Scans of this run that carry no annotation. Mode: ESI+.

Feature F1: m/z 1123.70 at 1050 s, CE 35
peak_mz	994.53	995.65	1037.60	1065.61	1066.61	1067.68	1095.68	1105.62	1106.60	1107.73
Relative intensity	73	58	33	999	572	196	36	220	177	63

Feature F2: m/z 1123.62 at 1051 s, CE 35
peak_mz	994.64	995.62	1037.59	1065.65	1066.64	1067.61	1095.60	1105.64	1106.67	1107.79
Relative intensity	66	42	30	999	634	199	45	217	151	43

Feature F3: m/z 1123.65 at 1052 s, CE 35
peak_mz	994.57	995.51	1037.65	1065.64	1066.66	1067.63	1105.68	1106.75	1107.78
Relative intensity	57	42	42	999	546	188	226	148	43

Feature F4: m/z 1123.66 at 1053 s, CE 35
peak_mz	994.56	995.57	1037.67	1065.58	1066.61	1067.69	1105.56	1106.67	1107.79
Relative intensity	70	30	33	999	606	216	211	144	50

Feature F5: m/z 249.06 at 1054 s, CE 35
peak_mz	101.05	115.01	116.99	172.99	174.15	175.08	231.08
Relative intensity	54	275	108	999	38	72	41

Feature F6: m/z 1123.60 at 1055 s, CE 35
peak_mz	994.56	995.55	1037.64	1065.65	1066.65	1067.70	1095.65	1105.63	1106.66	1107.67
Relative intensity	64	47	39	999	635	184	32	243	162	43

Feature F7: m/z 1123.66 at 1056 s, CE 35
peak_mz	898.69	994.55	995.66	1037.64	1065.60	1066.58	1067.65	1095.69	1105.63	1106.66	1107.70
Relative intensity	30	71	36	45	999	615	192	34	210	131	47

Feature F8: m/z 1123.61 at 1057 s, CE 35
peak_mz	863.40	994.58	995.58	1037.63	1065.68	1066.64	1067.71	1095.67	1105.66	1106.68	1107.63
Relative intensity	30	66	51	31	999	609	172	31	256	168	55

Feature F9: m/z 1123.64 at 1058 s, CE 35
peak_mz	994.55	995.52	1037.55	1065.61	1066.58	1067.59	1095.61	1105.69	1106.65	1107.77
Relative intensity	68	37	31	999	603	184	41	232	130	54

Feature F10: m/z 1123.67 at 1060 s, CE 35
peak_mz	994.60	995.68	1038.64	1065.64	1066.65	1067.63	1095.75	1105.71	1106.68	1107.68
Relative intensity	67	56	37	999	573	221	39	251	150	48

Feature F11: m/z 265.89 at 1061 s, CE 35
peak_mz	162.88	180.06	248.06	249.04
Relative intensity	45	86	114	999

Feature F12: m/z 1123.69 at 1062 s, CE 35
peak_mz	994.55	995.66	1037.66	1065.61	1066.61	1067.64	1105.68	1106.67	1107.77
Relative intensity	68	41	34	999	661	206	231	155	52

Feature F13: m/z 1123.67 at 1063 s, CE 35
peak_mz	994.61	995.57	1037.61	1065.64	1066.65	1067.66	1105.63	1106.69	1107.75
Relative intensity	79	40	35	999	630	215	244	159	70

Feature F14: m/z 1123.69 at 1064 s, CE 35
peak_mz	994.53	995.57	1038.58	1065.66	1066.63	1067.61	1105.65	1106.68	1107.67
Relative intensity	63	47	36	999	592	176	248	143	54

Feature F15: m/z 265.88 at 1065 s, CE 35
peak_mz	162.94	180.10	248.98
Relative intensity	43	73	999

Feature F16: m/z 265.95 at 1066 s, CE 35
peak_mz	180.02	248.96
Relative intensity	94	999

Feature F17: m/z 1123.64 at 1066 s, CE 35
peak_mz	994.59	995.66	1037.67	1065.67	1066.68	1067.69	1095.65	1105.66	1106.71	1107.81
Relative intensity	67	45	34	999	597	171	39	223	142	45

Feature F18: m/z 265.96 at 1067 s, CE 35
peak_mz	163.08	180.03	248.41	249.09
Relative intensity	32	89	152	999

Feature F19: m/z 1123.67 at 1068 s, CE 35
peak_mz	994.60	995.56	1065.58	1066.59	1067.61	1105.66	1106.65	1107.72
Relative intensity	75	45	999	656	199	251	172	51

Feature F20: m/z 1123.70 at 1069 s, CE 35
peak_mz	994.69	995.62	1037.48	1065.64	1066.65	1067.70	1105.62	1106.68	1107.68
Relative intensity	62	34	34	999	622	192	240	157	55

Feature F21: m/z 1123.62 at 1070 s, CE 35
peak_mz	994.60	995.58	1037.71	1065.64	1066.67	1067.76	1095.61	1105.74	1106.70	1107.66
Relative intensity	73	51	30	999	642	187	36	241	140	43

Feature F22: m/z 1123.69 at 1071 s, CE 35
peak_mz	863.45	994.61	995.60	1037.66	1065.61	1066.65	1067.62	1095.61	1105.64	1106.69	1107.65
Relative intensity	33	74	55	33	999	631	191	31	242	143	49

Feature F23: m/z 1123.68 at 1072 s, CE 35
peak_mz	994.61	995.64	1037.62	1065.63	1066.66	1067.65	1105.67	1106.67	1107.73
Relative intensity	63	41	46	999	594	180	217	151	55

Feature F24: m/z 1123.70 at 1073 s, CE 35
peak_mz	994.57	995.62	1037.65	1065.67	1066.65	1067.61	1105.68	1106.66	1107.63
Relative intensity	75	47	34	999	637	197	229	152	57

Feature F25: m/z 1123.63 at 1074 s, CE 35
peak_mz	863.40	994.58	995.53	1037.64	1065.60	1066.55	1067.66	1095.65	1096.64	1105.61	1106.60	1107.72
Relative intensity	33	68	62	46	999	622	197	34	34	214	181	52

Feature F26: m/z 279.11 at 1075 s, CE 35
peak_mz	163.08	180.08	262.14	263.25
Relative intensity	34	66	999	84

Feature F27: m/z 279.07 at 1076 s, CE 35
peak_mz	163.08	180.02	262.06	263.18
Relative intensity	36	56	999	77

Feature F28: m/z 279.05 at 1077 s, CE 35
peak_mz	162.98	180.04	262.08	263.11
Relative intensity	33	61	999	91

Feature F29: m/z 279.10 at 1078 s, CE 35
peak_mz	162.97	180.08	262.09	263.22
Relative intensity	39	62	999	99

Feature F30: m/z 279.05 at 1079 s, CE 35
peak_mz	163.00	180.06	262.14	263.24
Relative intensity	36	66	999	62

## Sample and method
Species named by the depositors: Lotus japonicus
Mass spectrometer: LTQ-FT (Thermo Fisher Scientific)
Run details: tissue: flower; ecotype: B-129; organism: Lotus japonicus
Dataset: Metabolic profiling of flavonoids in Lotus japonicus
